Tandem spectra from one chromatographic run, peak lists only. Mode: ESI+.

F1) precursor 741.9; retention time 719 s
mz_values: [266.0,227.0,159.0,401.9,91.0,362.9,130.0,430.9,333.9,469.9,294.9,267.0,404.9,198.0,201.0]
intensity_values: [100,89,32,14,12,12,12,8,8,7,7,6,5,4,4]

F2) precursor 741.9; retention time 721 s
mz_values: [266.0,227.0,159.0,130.0,362.9,198.0,201.0,401.9,91.0,267.0,333.9,469.9,269.0,294.9,430.9,264.9,508.4,336.9,131.0]
intensity_values: [100,86,24,20,17,13,11,10,9,8,6,5,5,5,5,5,4,4,4]

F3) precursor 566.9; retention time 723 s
mz_values: [227.0,159.0,91.0,362.9,228.0]
intensity_values: [100,54,17,4,4]

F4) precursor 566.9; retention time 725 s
mz_values: [227.0,159.0,91.0,362.9]
intensity_values: [100,63,22,3]

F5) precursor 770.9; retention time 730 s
mz_values: [227.0,362.9,430.9,159.0,294.9,91.0,228.0,498.9]
intensity_values: [100,27,17,16,8,5,4,3]

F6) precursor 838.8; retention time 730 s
mz_values: [227.0,362.9,430.9,294.9,159.0,498.9,566.9,91.0,228.0]
intensity_values: [100,45,41,12,11,9,6,4,3]

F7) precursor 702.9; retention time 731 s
mz_values: [227.0,159.0,362.9,430.9,91.0,294.9,228.0]
intensity_values: [100,22,16,9,5,5,4]

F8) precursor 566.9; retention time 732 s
mz_values: [227.0,159.0,91.0,228.0,362.9]
intensity_values: [100,60,19,3,3]

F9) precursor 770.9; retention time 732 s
mz_values: [227.0,362.9,159.0,430.9,91.0,294.9,228.0,288.9]
intensity_values: [100,20,18,8,7,7,5,5]

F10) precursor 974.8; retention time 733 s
mz_values: [227.0,430.9,362.9,159.0,288.9,498.9,566.9,702.9,634.9,363.9,91.0,294.9,424.9,418.9,216.9,431.9,356.9,242.9]
intensity_values: [100,58,50,31,20,18,13,9,9,9,8,8,8,7,7,6,6,4]

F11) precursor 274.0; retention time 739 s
mz_values: [85.0,174.9,192.9,158.9,176.9,210.9,250.9,194.9,232.9,186.9,222.9,156.9,214.9,182.9,140.9,228.9,204.9,235.0,128.9,103.0,146.9,253.0]
intensity_values: [100,81,69,68,60,56,53,51,36,24,23,21,21,19,19,17,16,15,15,14,14,13]

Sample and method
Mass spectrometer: impact
Run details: method: C18 RP-UHPLC, positive mode, Bruker Maxis Impact; run type: blank
Data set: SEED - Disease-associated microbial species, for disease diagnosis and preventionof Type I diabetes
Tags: SEED Grants, GNPS, Metabolomics, Type 1 Diabetes
